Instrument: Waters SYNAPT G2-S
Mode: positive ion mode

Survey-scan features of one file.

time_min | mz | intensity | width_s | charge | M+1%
9.40 | 610.183 | 2.6e3 | 73 | 1 | 58
9.40 | 205.143 | 2.3e3 | 21 | - | -
9.40 | 560.309 | 1.3e3 | 16 | - | -
9.46 | 548.149 | 4.7e3 | 16 | - | -
9.54 | 306.007 | 5.4e3 | 25 | - | -
9.54 | 156.043 | 3.8e3 | 33 | - | -
9.54 | 395.205 | 3.8e3 | 21 | - | -
9.54 | 330.058 | 3.8e3 | 16 | - | -
9.54 | 381.250 | 2.7e3 | 33 | - | -
9.54 | 779.148 | 2.6e3 | 21 | 1 | 67
9.54 | 705.132 | 1.8e3 | 21 | - | -
9.54 | 409.183 | 1.3e3 | 25 | - | -
9.60 | 160.902 | 1.5e3 | 50 | - | -
9.68 | 351.068 | 3.2e3 | 17 | - | -
9.68 | 249.004 | 2.3e3 | 21 | - | -
9.75 | 499.832 | 7.4e3 | 16 | - | -
9.75 | 637.743 | 5.1e3 | 16 | - | -
9.75 | 539.767 | 4.8e3 | 12 | - | -
9.75 | 726.809 | 4.5e3 | 17 | - | -
9.75 | 265.942 | 4.4e3 | 12 | - | -
9.75 | 613.845 | 3.7e3 | 12 | - | -
9.75 | 222.824 | 2.2e3 | 30 | - | -
9.83 | 835.694 | 7.1e3 | 16 | - | -
9.83 | 459.897 | 5.4e3 | 25 | - | -
9.83 | 735.718 | 5.4e3 | 16 | - | -
9.83 | 363.918 | 5.2e3 | 16 | - | -
9.83 | 515.863 | 4.5e3 | 16 | - | -
9.83 | 737.716 | 4.1e3 | 16 | - | -
9.83 | 599.808 | 3.9e3 | 16 | - | -
9.83 | 653.773 | 3.7e3 | 21 | - | -
9.83 | 791.686 | 3.4e3 | 16 | - | -
9.83 | 751.750 | 3.4e3 | 16 | - | -
9.83 | 461.895 | 1.9e3 | 17 | - | -
9.89 | 722.725 | 7.4e3 | 26 | - | -
9.89 | 316.785 | 6.8e3 | 33 | - | -
9.89 | 192.907 | 6.5e3 | 17 | - | -
9.89 | 845.607 | 5.6e3 | 21 | - | -
9.89 | 664.684 | 5.5e3 | 21 | - | -
9.89 | 568.705 | 5.2e3 | 21 | - | -
9.89 | 430.793 | 5.0e3 | 17 | - | -
9.89 | 775.652 | 4.4e3 | 16 | - | -
9.89 | 132.077 | 4.3e3 | 12 | - | -
9.89 | 777.648 | 4.0e3 | 16 | - | -
9.89 | 834.691 | 3.6e3 | 26 | - | -
9.89 | 650.650 | 3.3e3 | 21 | - | -
9.89 | 802.593 | 3.2e3 | 26 | - | -
9.89 | 514.738 | 2.1e3 | 16 | - | -
9.89 | 679.674 | 1.8e3 | 21 | - | -
9.89 | 784.710 | 1.3e3 | 26 | - | -
9.95 | 468.730 | 6.6e3 | 21 | - | -
9.95 | 550.675 | 6.1e3 | 26 | - | -
9.95 | 648.651 | 6.0e3 | 30 | - | -
9.95 | 372.752 | 5.3e3 | 38 | - | -
9.95 | 552.674 | 3.9e3 | 26 | - | -
9.95 | 470.728 | 3.6e3 | 30 | - | -
9.95 | 704.618 | 3.2e3 | 26 | - | -
9.95 | 706.618 | 2.7e3 | 26 | - | -
9.95 | 804.591 | 2.6e3 | 26 | - | -
9.95 | 246.004 | 2.0e3 | 25 | - | -
10.03 | 454.697 | 7.5e3 | 38 | - | -
10.03 | 590.611 | 6.5e3 | 21 | - | -
10.03 | 508.665 | 4.9e3 | 26 | - | -
10.03 | 592.609 | 4.7e3 | 17 | - | -
10.03 | 510.663 | 3.0e3 | 38 | - | -
10.03 | 358.029 | 3.0e3 | 17 | - | -
10.03 | 688.588 | 2.9e3 | 34 | - | -
10.09 | 344.998 | 4.8e3 | 14 | - | -
10.09 | 189.124 | 4.2e3 | 17 | - | -
10.09 | 307.044 | 3.7e3 | 38 | - | -
10.09 | 190.144 | 2.6e3 | 17 | - | -
10.09 | 320.074 | 1.9e3 | 22 | - | -
10.09 | 407.205 | 1.4e3 | 17 | - | -
10.09 | 321.131 | 1.3e3 | 29 | - | -
10.09 | 365.157 | 1.3e3 | 47 | - | -
10.18 | 389.116 | 6.2e3 | 14 | - | -
10.18 | 754.782 | 3.4e3 | 25 | 2 | 99
10.18 | 170.093 | 2.2e3 | 42 | - | -
10.18 | 392.114 | 1.7e3 | 17 | - | -
10.24 | 527.245 | 5.2e3 | 26 | - | -
10.24 | 453.209 | 1.0e3 | 42 | - | -
10.32 | 290.064 | 4.5e3 | 12 | - | -
10.32 | 230.096 | 4.4e3 | 21 | - | -
10.32 | 357.249 | 4.2e3 | 47 | - | -
10.32 | 178.108 | 3.9e3 | 21 | - | -
10.32 | 260.197 | 3.7e3 | 30 | - | -
10.32 | 735.801 | 2.9e3 | 21 | 2 | 106
10.32 | 474.754 | 2.8e3 | 21 | - | -
10.32 | 124.087 | 2.8e3 | 43 | - | -
10.32 | 118.087 | 2.7e3 | 47 | - | -
10.32 | 534.293 | 1.8e3 | 30 | - | -
10.32 | 164.989 | 1.7e3 | 33 | - | -
10.32 | 241.154 | 1.6e3 | 30 | - | -
10.32 | 350.228 | 1.3e3 | 38 | - | -
10.32 | 171.149 | 1.2e3 | 34 | - | -
10.38 | 229.155 | 6.8e3 | 17 | - | -
10.38 | 269.978 | 5.3e3 | 12 | - | -
10.38 | 216.087 | 4.2e3 | 43 | - | -
10.38 | 234.097 | 3.8e3 | 30 | - | -
10.38 | 304.198 | 3.7e3 | 26 | - | -
10.44 | 283.122 | 4.8e3 | 30 | - | -
10.44 | 306.058 | 2.7e3 | 17 | - | -
10.44 | 232.082 | 2.3e3 | 55 | - | -
10.44 | 211.071 | 2.0e3 | 47 | - | -
10.44 | 701.409 | 1.3e3 | 38 | - | -
10.53 | 329.075 | 6.6e3 | 17 | - | -
10.53 | 246.181 | 5.9e3 | 34 | - | -
10.53 | 413.089 | 4.4e3 | 14 | - | -
10.53 | 330.059 | 3.5e3 | 17 | - | -
10.53 | 285.084 | 3.2e3 | 25 | - | -
10.53 | 610.182 | 2.8e3 | 59 | - | -
10.53 | 157.061 | 2.7e3 | 17 | - | -
10.53 | 682.387 | 2.7e3 | 12 | - | -
10.53 | 298.187 | 1.7e3 | 54 | - | -
10.53 | 612.182 | 1.4e3 | 64 | - | -
10.59 | 223.972 | 5.3e3 | 17 | - | -
10.59 | 824.844 | 2.1e3 | 34 | - | -
10.59 | 239.113 | 1.7e3 | 43 | - | -
10.67 | 833.238 | 4.5e3 | 30 | - | -
10.67 | 276.118 | 2.0e3 | 21 | - | -
10.67 | 836.234 | 1.6e3 | 22 | - | -
10.67 | 458.471 | 1.3e3 | 54 | - | -
10.73 | 758.219 | 7.5e3 | 63 | - | -
10.73 | 144.102 | 6.1e3 | 47 | - | -
10.73 | 759.220 | 5.9e3 | 37 | - | -
10.73 | 834.237 | 4.6e3 | 37 | - | -
10.73 | 275.124 | 3.8e3 | 55 | - | -
10.73 | 279.686 | 3.5e3 | 33 | 2 | 41
10.73 | 175.119 | 3.3e3 | 51 | - | -
10.73 | 627.200 | 3.3e3 | 29 | - | -
10.73 | 511.299 | 2.5e3 | 17 | - | -
10.73 | 208.170 | 2.3e3 | 50 | - | -
10.73 | 482.306 | 1.7e3 | 30 | - | -
10.73 | 243.134 | 1.7e3 | 17 | - | -
10.73 | 170.081 | 1.6e3 | 30 | - | -
10.81 | 217.155 | 2.9e3 | 26 | - | -
10.81 | 687.198 | 2.4e3 | 71 | - | -
10.81 | 649.104 | 2.1e3 | 21 | - | -
10.87 | 312.059 | 5.3e3 | 26 | - | -
10.87 | 199.072 | 3.9e3 | 33 | - | -
10.87 | 153.066 | 2.1e3 | 21 | - | -
10.93 | 254.019 | 7.5e3 | 21 | - | -
10.93 | 258.135 | 7.2e3 | 16 | - | -
10.93 | 186.077 | 7.1e3 | 16 | - | -
10.93 | 335.144 | 6.3e3 | 21 | - | -
10.93 | 204.087 | 4.1e3 | 21 | - | -
10.93 | 126.055 | 4.1e3 | 21 | - | -
10.93 | 597.048 | 2.1e3 | 21 | - | -
11.02 | 202.071 | 3.9e3 | 38 | - | -
11.02 | 109.029 | 2.3e3 | 16 | - | -
11.02 | 220.082 | 2.2e3 | 30 | - | -
11.02 | 116.071 | 1.9e3 | 71 | - | -
11.02 | 114.055 | 1.5e3 | 26 | - | -
11.08 | 395.058 | 7.5e3 | 42 | - | -
11.08 | 159.077 | 6.2e3 | 26 | - | -
11.08 | 142.050 | 5.2e3 | 22 | - | -
11.08 | 286.140 | 3.6e3 | 21 | - | -
11.08 | 231.098 | 3.5e3 | 35 | - | -
11.08 | 511.323 | 3.2e3 | 17 | - | -
11.08 | 130.087 | 3.0e3 | 55 | - | -
11.08 | 213.124 | 2.5e3 | 26 | - | -
11.08 | 230.139 | 1.2e3 | 33 | - | -
11.16 | 102.092 | 3.8e3 | 21 | - | -
11.16 | 686.200 | 3.6e3 | 75 | - | -
11.16 | 610.183 | 3.1e3 | 137 | 1 | 51
11.16 | 268.263 | 1.1e3 | 42 | - | -
11.22 | 684.201 | 6.0e3 | 80 | - | -
11.22 | 310.176 | 6.0e3 | 26 | - | -
11.22 | 761.217 | 2.1e3 | 76 | - | -
11.31 | 238.071 | 6.2e3 | 21 | - | -
11.31 | 629.822 | 5.7e3 | 12 | 2 | 89
11.31 | 249.144 | 4.2e3 | 21 | - | -
11.31 | 240.232 | 3.7e3 | 59 | - | -
11.31 | 358.196 | 2.7e3 | 21 | - | -
11.37 | 362.104 | 4.7e3 | 30 | - | -
11.37 | 300.203 | 3.2e3 | 81 | - | -
11.43 | 200.041 | 7.3e3 | 26 | - | -
11.43 | 414.015 | 7.2e3 | 21 | - | -
11.43 | 268.051 | 3.0e3 | 17 | - | -
11.43 | 774.358 | 2.3e3 | 35 | 2 | 140
11.43 | 191.041 | 2.0e3 | 17 | - | -
11.51 | 504.887 | 7.4e3 | 17 | - | -
11.51 | 408.146 | 6.7e3 | 21 | - | -
11.51 | 515.146 | 5.7e3 | 17 | - | -
11.51 | 267.045 | 4.6e3 | 21 | - | -
11.51 | 772.349 | 2.2e3 | 17 | - | -
11.51 | 252.078 | 1.9e3 | 17 | - | -
11.57 | 572.108 | 2.6e3 | 26 | - | -
11.66 | 387.011 | 4.8e3 | 14 | - | -
11.72 | 524.057 | 7.1e3 | 12 | - | -
11.86 | 180.904 | 4.1e3 | 21 | - | -
11.86 | 297.068 | 3.4e3 | 39 | - | -
11.93 | 168.066 | 6.2e3 | 16 | - | -
11.93 | 724.108 | 5.6e3 | 25 | - | -
11.93 | 102.055 | 3.7e3 | 25 | - | -
11.93 | 240.232 | 3.2e3 | 51 | - | -
12.01 | 453.171 | 6.7e3 | 21 | - | -
12.01 | 274.092 | 6.7e3 | 21 | - | -
12.01 | 120.967 | 6.7e3 | 18 | - | -
12.01 | 216.087 | 6.6e3 | 18 | - | -
12.01 | 471.182 | 6.4e3 | 25 | - | -
12.01 | 109.029 | 6.0e3 | 21 | - | -
12.01 | 262.129 | 5.5e3 | 21 | - | -
12.01 | 276.144 | 5.0e3 | 25 | - | -
12.01 | 234.097 | 4.4e3 | 21 | - | -
12.01 | 238.071 | 4.1e3 | 18 | - | -
12.01 | 333.085 | 4.0e3 | 39 | - | -
12.01 | 158.951 | 3.8e3 | 21 | - | -
12.01 | 226.070 | 3.5e3 | 35 | - | -
12.01 | 256.082 | 3.4e3 | 18 | - | -
12.01 | 435.161 | 2.9e3 | 18 | - | -
12.01 | 202.071 | 2.8e3 | 39 | - | -
12.01 | 244.118 | 2.7e3 | 18 | - | -
12.01 | 258.134 | 2.3e3 | 21 | - | -
12.01 | 841.403 | 2.0e3 | 30 | - | -
12.07 | 825.407 | 7.5e3 | 17 | - | -
12.07 | 242.642 | 5.6e3 | 39 | - | -
12.07 | 685.201 | 5.3e3 | 60 | - | -
12.07 | 791.881 | 3.1e3 | 30 | 2 | 65
12.07 | 802.396 | 2.3e3 | 42 | - | -
12.16 | 832.237 | 5.3e3 | 86 | 1 | 84
12.16 | 230.096 | 5.1e3 | 34 | - | -
12.16 | 186.106 | 4.6e3 | 30 | - | -
12.16 | 797.385 | 2.8e3 | 39 | - | -
12.16 | 696.352 | 2.0e3 | 42 | - | -
12.16 | 810.387 | 1.8e3 | 30 | - | -
12.22 | 686.200 | 4.1e3 | 69 | 1 | 49
12.30 | 833.420 | 2.7e3 | 30 | - | -
12.30 | 843.411 | 1.3e3 | 30 | - | -
12.36 | 760.218 | 4.3e3 | 81 | - | -
12.36 | 844.398 | 3.7e3 | 39 | - | -
12.36 | 814.240 | 1.8e3 | 34 | - | -
12.42 | 374.214 | 5.0e3 | 21 | - | -
12.42 | 346.208 | 4.2e3 | 21 | - | -
12.42 | 116.071 | 3.1e3 | 60 | - | -
12.42 | 794.379 | 2.1e3 | 34 | - | -
12.42 | 831.411 | 1.6e3 | 17 | - | -
12.57 | 306.075 | 6.4e3 | 26 | - | -
12.57 | 343.208 | 3.9e3 | 18 | - | -
12.66 | 342.139 | 6.4e3 | 18 | - | -
12.66 | 301.151 | 3.6e3 | 23 | - | -
12.66 | 225.124 | 2.5e3 | 34 | - | -
12.66 | 849.455 | 2.5e3 | 26 | - | -
12.66 | 244.165 | 2.4e3 | 30 | - | -
12.72 | 303.177 | 6.4e3 | 26 | - | -
12.72 | 144.066 | 5.2e3 | 18 | - | -
12.72 | 102.055 | 3.9e3 | 18 | - | -
12.72 | 273.144 | 3.7e3 | 46 | - | -
12.72 | 114.056 | 2.2e3 | 26 | - | -
12.80 | 210.089 | 3.9e3 | 26 | - | -
12.80 | 829.402 | 3.1e3 | 47 | 1 | 55
12.80 | 843.445 | 3.0e3 | 46 | - | -
12.80 | 826.386 | 2.7e3 | 34 | - | -
12.80 | 601.331 | 2.6e3 | 77 | - | -
12.80 | 849.807 | 2.4e3 | 30 | - | -
12.80 | 821.403 | 2.0e3 | 25 | - | -
12.80 | 824.383 | 2.0e3 | 72 | - | -
12.80 | 814.137 | 1.9e3 | 38 | - | -
12.86 | 814.409 | 2.4e3 | 47 | - | -
12.86 | 836.408 | 2.3e3 | 21 | - | -
12.86 | 842.403 | 2.3e3 | 38 | - | -
12.92 | 839.424 | 2.6e3 | 17 | - | -
12.92 | 831.433 | 2.3e3 | 47 | - | -
12.92 | 798.392 | 2.2e3 | 38 | - | -
13.01 | 249.063 | 7.4e3 | 14 | - | -
13.01 | 147.113 | 4.6e3 | 46 | - | -
13.07 | 812.542 | 3.4e3 | 35 | - | -
13.21 | 812.385 | 3.1e3 | 35 | - | -
13.21 | 206.152 | 2.9e3 | 47 | - | -
13.30 | 841.431 | 2.5e3 | 21 | - | -
13.30 | 827.925 | 2.4e3 | 30 | - | -
13.36 | 827.409 | 3.0e3 | 42 | - | -
13.42 | 793.375 | 4.4e3 | 30 | - | -
13.50 | 837.099 | 4.5e3 | 33 | - | -
13.50 | 826.952 | 3.5e3 | 17 | - | -
13.56 | 615.347 | 4.1e3 | 51 | - | -
13.65 | 816.400 | 4.6e3 | 30 | - | -
13.65 | 845.415 | 4.6e3 | 38 | - | -
13.65 | 801.908 | 4.5e3 | 22 | - | -
13.65 | 845.609 | 4.5e3 | 38 | - | -
13.65 | 832.249 | 3.9e3 | 124 | - | -
13.65 | 810.588 | 3.8e3 | 56 | - | -
13.65 | 808.140 | 3.5e3 | 59 | - | -
13.71 | 823.542 | 5.3e3 | 26 | - | -
13.71 | 756.125 | 5.2e3 | 25 | - | -
13.71 | 848.449 | 4.9e3 | 63 | - | -
13.71 | 800.391 | 4.5e3 | 59 | - | -
13.71 | 812.241 | 4.4e3 | 21 | - | -
13.71 | 841.202 | 4.1e3 | 51 | - | -
13.71 | 841.946 | 4.1e3 | 63 | - | -
13.71 | 846.407 | 4.1e3 | 56 | - | -
13.71 | 832.159 | 3.5e3 | 21 | - | -
13.71 | 836.692 | 3.3e3 | 30 | - | -
13.79 | 825.753 | 6.8e3 | 25 | - | -
13.79 | 783.378 | 6.7e3 | 33 | - | -
13.79 | 786.194 | 6.4e3 | 21 | - | -
13.79 | 802.005 | 6.0e3 | 16 | 1 | 71
13.79 | 766.877 | 5.8e3 | 33 | - | -
13.79 | 844.258 | 5.4e3 | 37 | - | -
13.79 | 847.346 | 5.0e3 | 38 | - | -
13.79 | 767.129 | 4.6e3 | 47 | - | -
13.79 | 828.408 | 4.6e3 | 42 | - | -
13.79 | 827.788 | 4.3e3 | 43 | - | -
13.79 | 807.098 | 4.2e3 | 30 | - | -
13.79 | 822.555 | 4.1e3 | 38 | - | -
13.79 | 763.318 | 4.0e3 | 72 | - | -
13.79 | 801.524 | 3.9e3 | 33 | - | -
13.79 | 844.859 | 3.8e3 | 43 | - | -
13.79 | 809.903 | 3.6e3 | 21 | - | -
13.79 | 842.423 | 3.4e3 | 47 | - | -
13.79 | 811.248 | 3.3e3 | 51 | - | -
13.79 | 783.504 | 3.2e3 | 42 | - | -
13.86 | 767.002 | 7.4e3 | 38 | - | -
13.86 | 807.383 | 7.3e3 | 38 | - | -
13.86 | 847.457 | 6.3e3 | 51 | 1 | 58
13.86 | 847.606 | 6.1e3 | 47 | - | -
13.86 | 770.378 | 5.7e3 | 59 | - | -
13.86 | 847.707 | 4.7e3 | 35 | - | -
13.86 | 847.506 | 4.7e3 | 25 | - | -
13.86 | 770.552 | 4.2e3 | 35 | - | -
13.86 | 847.562 | 4.1e3 | 47 | - | -
13.86 | 836.094 | 4.0e3 | 38 | - | -
13.86 | 783.279 | 3.8e3 | 35 | - | -
13.86 | 848.405 | 3.7e3 | 73 | - | -
13.86 | 810.633 | 3.7e3 | 47 | - | -
13.86 | 803.285 | 3.5e3 | 25 | 3 | 178
13.92 | 832.653 | 6.7e3 | 38 | - | -
13.92 | 841.652 | 6.6e3 | 59 | - | -
13.92 | 806.006 | 6.5e3 | 33 | - | -
13.92 | 785.387 | 5.8e3 | 33 | - | -
13.92 | 841.448 | 5.6e3 | 51 | 1 | 64
13.92 | 801.476 | 5.5e3 | 47 | - | -
13.92 | 841.549 | 5.3e3 | 35 | 2 | 150
13.92 | 764.136 | 4.9e3 | 42 | - | -
13.92 | 840.750 | 4.6e3 | 47 | - | -
13.92 | 840.693 | 4.1e3 | 33 | - | -
13.92 | 841.060 | 4.1e3 | 68 | - | -
13.92 | 840.045 | 4.1e3 | 30 | - | -
13.92 | 807.626 | 4.0e3 | 38 | - | -
14.00 | 808.641 | 5.1e3 | 38 | - | -
14.00 | 783.387 | 4.8e3 | 38 | - | -
14.00 | 770.469 | 4.8e3 | 33 | - | -
14.00 | 770.418 | 4.6e3 | 35 | - | -
14.00 | 808.097 | 4.1e3 | 47 | - | -
14.06 | 809.094 | 7.1e3 | 30 | - | -
14.06 | 809.051 | 6.9e3 | 25 | 1 | 55
14.06 | 848.941 | 4.3e3 | 38 | - | -
14.14 | 811.499 | 3.4e3 | 33 | - | -
14.14 | 833.744 | 2.2e3 | 35 | - | -
14.21 | 844.409 | 4.9e3 | 42 | - | -
14.21 | 848.155 | 3.8e3 | 46 | - | -
14.21 | 846.359 | 3.8e3 | 30 | - | -
14.21 | 810.399 | 2.9e3 | 38 | 3 | 138
14.29 | 833.247 | 5.5e3 | 30 | - | -
14.29 | 845.659 | 3.5e3 | 72 | - | -
14.29 | 840.413 | 3.4e3 | 38 | - | -
14.29 | 846.193 | 3.2e3 | 17 | - | -
14.29 | 802.403 | 2.7e3 | 26 | - | -
14.35 | 841.102 | 4.7e3 | 64 | - | -
14.35 | 762.129 | 4.1e3 | 21 | - | -
14.35 | 840.612 | 3.5e3 | 30 | - | -
14.41 | 761.839 | 5.3e3 | 17 | - | -
14.41 | 846.052 | 5.2e3 | 72 | - | -
14.41 | 784.946 | 4.9e3 | 35 | - | -
14.41 | 763.378 | 4.5e3 | 51 | - | -
14.41 | 814.151 | 4.4e3 | 33 | - | -
14.41 | 705.305 | 4.3e3 | 64 | - | -
14.41 | 820.996 | 3.9e3 | 21 | - | -
14.41 | 848.264 | 3.8e3 | 38 | - | -
14.41 | 809.400 | 3.2e3 | 30 | - | -
14.41 | 793.385 | 3.0e3 | 38 | - | -
14.41 | 845.513 | 2.9e3 | 38 | - | -
14.41 | 817.949 | 2.6e3 | 54 | - | -
14.41 | 845.282 | 2.2e3 | 35 | - | -
14.49 | 771.054 | 4.5e3 | 56 | - | -
14.56 | 845.950 | 5.2e3 | 33 | - | -
14.56 | 814.239 | 3.4e3 | 38 | - | -
14.56 | 802.936 | 3.0e3 | 51 | - | -
14.56 | 847.791 | 2.9e3 | 47 | - | -
14.64 | 769.424 | 4.5e3 | 77 | - | -
14.70 | 830.794 | 2.9e3 | 30 | - | -
14.70 | 348.070 | 2.5e3 | 56 | - | -
14.70 | 838.311 | 1.9e3 | 42 | - | -
14.78 | 768.963 | 4.7e3 | 59 | - | -
14.78 | 849.396 | 3.5e3 | 21 | - | -
14.78 | 848.661 | 3.3e3 | 26 | - | -
14.78 | 827.414 | 3.2e3 | 43 | - | -
14.78 | 814.692 | 2.6e3 | 42 | - | -
14.84 | 769.056 | 5.2e3 | 63 | - | -
14.84 | 849.651 | 3.8e3 | 42 | - | -
14.84 | 705.223 | 3.8e3 | 52 | - | -
14.84 | 846.576 | 3.5e3 | 38 | - | -
14.84 | 830.739 | 3.5e3 | 43 | - | -
14.84 | 829.316 | 3.1e3 | 47 | - | -
14.84 | 848.051 | 3.1e3 | 59 | - | -
14.91 | 846.262 | 7.3e3 | 63 | - | -
14.91 | 845.859 | 5.9e3 | 94 | 2 | 68
14.91 | 846.163 | 5.6e3 | 59 | 2 | 69
14.91 | 816.136 | 3.5e3 | 45 | - | -
14.91 | 790.403 | 2.8e3 | 38 | - | -
14.91 | 821.423 | 2.5e3 | 38 | - | -
